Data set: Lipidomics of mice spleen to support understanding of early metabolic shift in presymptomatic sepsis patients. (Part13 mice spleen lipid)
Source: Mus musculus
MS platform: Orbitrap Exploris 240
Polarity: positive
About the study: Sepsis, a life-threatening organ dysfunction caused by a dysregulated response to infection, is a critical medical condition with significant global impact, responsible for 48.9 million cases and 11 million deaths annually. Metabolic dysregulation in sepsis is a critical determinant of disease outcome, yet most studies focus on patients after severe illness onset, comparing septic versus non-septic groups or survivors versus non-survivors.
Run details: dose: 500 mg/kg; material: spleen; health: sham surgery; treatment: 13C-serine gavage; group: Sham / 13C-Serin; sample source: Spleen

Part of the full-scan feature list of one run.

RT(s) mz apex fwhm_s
910 972.858 2.7e5 7
910 1491.315 2.3e5 10
912 1038.357 7.1e5 4
912 944.828 4.5e5 6
912 757.649 4.3e5 7
912 990.775 2.9e5 4
912 970.844 2.7e5 5
913 1292.385 1.7e6 4
913 1449.981 7.2e5 3
913 670.635 4.5e5 3
913 936.823 2.6e5 5
914 1471.960 1.1e6 4
914 675.592 4.2e5 4
914 1493.932 2.7e5 5
916 841.747 7.3e5 4
916 841.247 4.4e5 4
917 1466.493 2.5e6 3
917 1438.456 3.3e5 3
917 1490.317 2.7e5 28
918 1493.022 7.6e5 5
918 1452.461 6.3e5 4
918 1451.457 3.3e5 4
918 1156.402 1.7e6 3
919 712.645 4.0e5 13
919 1114.299 2.9e5 3
920 768.708 2.1e5 8
920 1427.371 3.4e5 4
920 1426.370 2.4e5 4
920 717.601 2.3e5 6
921 854.723 2.5e5 3
922 738.661 2.6e5 7
922 994.330 2.2e5 5
923 820.738 2.5e5 5
924 764.676 5.5e5 6
924 769.632 3.2e5 5
924 1443.006 5.5e5 6
924 870.695 2.6e5 4
925 1366.404 8.8e5 3
925 790.692 7.5e5 6
926 1128.316 1.5e6 4
926 878.256 1.5e6 3
926 795.648 4.0e5 7
926 1184.378 2.6e5 4
926 811.623 2.5e5 6
926 832.740 2.3e5 5
926 798.677 2.2e5 4
927 1473.976 6.7e5 5
927 1113.376 4.5e5 3
927 1451.995 3.5e5 5
927 846.754 2.6e5 7
927 918.812 2.2e5 9
927 921.756 2.2e5 9
928 756.702 5.5e5 5
928 1112.375 3.9e5 4
928 858.756 2.9e5 5
928 920.755 2.2e5 9
928 816.708 9.5e5 7
928 1495.038 8.7e5 5
928 837.638 3.7e5 6
928 844.737 2.4e5 7
928 946.771 2.3e5 6
928 873.775 2.3e5 7
929 821.663 5.0e5 6
929 623.002 4.4e5 3
930 872.771 3.7e5 7
932 1230.421 1.1e6 4
932 842.723 8.0e5 6
932 847.679 4.4e5 5
932 898.787 3.6e5 5
932 1287.485 2.1e5 3
932 863.653 3.0e5 5
934 961.818 5.2e5 3
935 915.265 2.5e6 3
935 868.739 7.0e5 5
935 481.413 3.4e5 3
935 873.694 3.3e5 5
935 889.669 2.6e5 5
936 804.708 3.6e5 5
936 809.664 2.1e5 3
936 1441.423 6.9e5 3
936 1440.423 4.7e5 3
938 894.755 7.9e5 5
938 899.711 4.2e5 4
938 915.684 3.3e5 4
938 950.811 3.2e5 8
938 1101.804 2.8e5 4
939 830.724 1.1e6 4
939 1202.335 1.0e6 4
939 835.679 5.2e5 4
939 886.786 4.5e5 5
939 851.654 3.4e5 4
939 872.772 2.6e5 4
939 944.770 2.4e5 5
939 1258.396 2.3e5 3
940 1471.037 1.1e6 5
940 856.739 7.2e5 5
940 861.694 3.8e5 4
940 912.801 3.6e5 5
940 1475.992 2.6e5 5
940 877.668 2.4e5 4
940 1445.022 2.2e5 6
940 1186.395 2.3e5 3
941 936.781 2.6e6 3
941 885.673 2.0e6 4
941 922.767 1.6e6 5
941 901.648 8.8e5 5
941 921.743 2.2e5 3
942 908.749 1.0e6 5
942 1497.053 3.7e5 5
942 740.676 5.1e5 5
942 822.754 4.4e5 5
942 796.739 2.7e5 10
942 808.739 2.4e5 4
942 745.629 2.2e5 6
943 766.692 1.0e6 5
943 771.648 4.7e5 5
943 778.609 2.6e5 3
943 927.730 2.2e5 9
944 1304.440 7.6e5 3
944 948.787 3.0e5 10
944 787.622 3.0e5 4
945 792.708 2.7e6 5
945 797.663 1.4e6 5
945 813.637 7.3e5 5
945 834.755 6.2e5 5
946 848.770 1.2e6 5
947 823.679 2.5e6 5
947 874.786 2.4e6 4
947 839.654 1.4e6 5
947 860.771 9.8e5 5
947 847.754 5.1e5 7
948 637.017 3.6e5 4
949 865.668 2.2e6 6
950 900.801 2.7e6 6
950 886.787 1.4e6 6
951 912.802 1.7e6 6
951 1277.354 1.1e6 3
951 1334.416 2.7e5 3
952 1276.354 7.5e5 3
952 1261.414 2.1e5 3
953 894.755 5.2e5 5
953 899.711 2.8e5 4
954 938.818 1.8e6 4
954 924.801 1.7e6 4
954 780.708 2.2e5 7
954 937.799 2.1e5 6
954 728.659 1.7e6 9
955 742.675 2.2e6 9
955 721.553 1.3e6 9
955 683.601 1.1e6 10
955 1378.458 5.3e5 4
955 741.651 2.1e5 5
956 920.770 1.1e6 5
956 941.700 4.9e5 4
956 925.727 4.5e5 5
956 951.741 4.3e5 4
956 976.832 3.7e5 5
956 946.786 8.2e5 5
956 806.723 5.8e5 5
956 989.847 5.1e5 4
956 862.781 3.5e5 6
956 495.428 3.3e5 4
956 967.715 3.2e5 4
956 811.679 3.0e5 4
956 1002.848 2.5e5 4
957 832.739 1.2e6 5
957 888.802 6.3e5 4
957 837.695 5.9e5 4
957 853.669 3.5e5 5
958 863.269 3.2e5 3
959 858.755 9.9e5 5
959 863.711 4.1e5 5
960 825.768 4.2e5 9
960 879.685 2.5e5 5
960 1026.293 2.5e6 3
960 889.726 2.1e5 5
961 884.770 4.4e5 5
962 1350.372 6.9e5 3
963 824.767 6.9e5 8
963 774.664 2.7e5 3
964 799.679 2.3e6 4
964 768.708 1.1e6 5
964 815.653 1.0e6 4
964 836.771 9.5e5 5
964 927.742 8.4e5 4
964 978.848 7.6e5 4
964 952.833 7.5e5 5
964 943.715 6.0e5 4
964 964.834 4.3e5 6
964 810.755 2.7e5 5
964 773.659 2.3e5 3
964 922.786 2.0e6 5
966 1452.476 3.2e5 3
966 1251.341 4.2e5 3
966 887.784 3.8e5 7
966 764.573 3.4e5 7
966 600.468 2.6e5 8
966 774.563 2.1e5 5
968 1063.303 2.5e6 4
968 900.280 6.4e5 4
